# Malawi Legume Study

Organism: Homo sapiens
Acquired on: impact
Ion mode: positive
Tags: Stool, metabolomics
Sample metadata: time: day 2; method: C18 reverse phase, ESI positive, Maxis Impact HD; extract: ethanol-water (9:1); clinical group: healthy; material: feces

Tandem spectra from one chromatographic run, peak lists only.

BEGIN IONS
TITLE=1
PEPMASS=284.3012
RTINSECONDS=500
80.928 49
80.950 75
82.944 67
84.082 55
98.100 65
101.073 51
195.177 49
239.256 49
256.899 102
284.301 999
END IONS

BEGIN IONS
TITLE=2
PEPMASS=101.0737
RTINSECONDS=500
82.068 44
83.087 114
84.055 51
89.005 57
101.072 999
END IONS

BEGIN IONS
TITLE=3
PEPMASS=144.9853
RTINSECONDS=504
85.041 73
87.020 50
104.046 108
121.969 999
123.968 77
131.963 66
144.985 436
END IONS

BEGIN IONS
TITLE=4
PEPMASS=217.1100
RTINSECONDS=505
80.949 300
90.979 76
133.079 87
148.946 65
178.102 44
183.083 52
199.091 82
201.124 79
217.109 999
END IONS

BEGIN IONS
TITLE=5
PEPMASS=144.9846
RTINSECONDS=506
85.040 53
104.049 170
121.968 999
123.974 48
131.966 86
144.986 208
END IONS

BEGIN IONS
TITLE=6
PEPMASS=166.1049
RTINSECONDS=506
84.048 49
85.042 34
107.063 66
123.060 41
124.089 796
125.077 63
147.060 32
148.087 98
149.076 47
166.101 999
END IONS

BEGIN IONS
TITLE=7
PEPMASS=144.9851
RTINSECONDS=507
102.067 53
104.048 59
121.969 999
123.969 44
131.966 149
136.852 42
144.985 169
END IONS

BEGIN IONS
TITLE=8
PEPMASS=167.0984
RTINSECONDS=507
83.088 43
124.091 999
125.086 50
126.079 67
149.090 41
150.069 52
END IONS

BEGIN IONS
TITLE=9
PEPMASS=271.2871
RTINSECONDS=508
83.081 130
130.071 124
148.086 162
149.096 157
172.065 157
204.989 130
225.075 135
230.146 999
231.134 189
271.288 972
END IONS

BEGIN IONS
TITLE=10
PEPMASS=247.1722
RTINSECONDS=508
80.949 79
124.090 999
125.097 108
129.076 47
148.087 75
165.119 79
188.996 47
206.149 57
207.107 45
230.142 47
END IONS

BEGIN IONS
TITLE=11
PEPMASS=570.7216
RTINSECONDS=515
77.063 124
96.923 127
149.014 108
184.890 170
247.834 101
283.263 101
285.282 127
301.299 127
568.330 160
570.716 999
END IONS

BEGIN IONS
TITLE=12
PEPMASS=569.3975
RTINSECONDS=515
127.092 363
158.108 409
179.100 465
184.888 999
186.123 715
216.150 431
226.959 420
247.832 431
389.254 431
545.364 851
END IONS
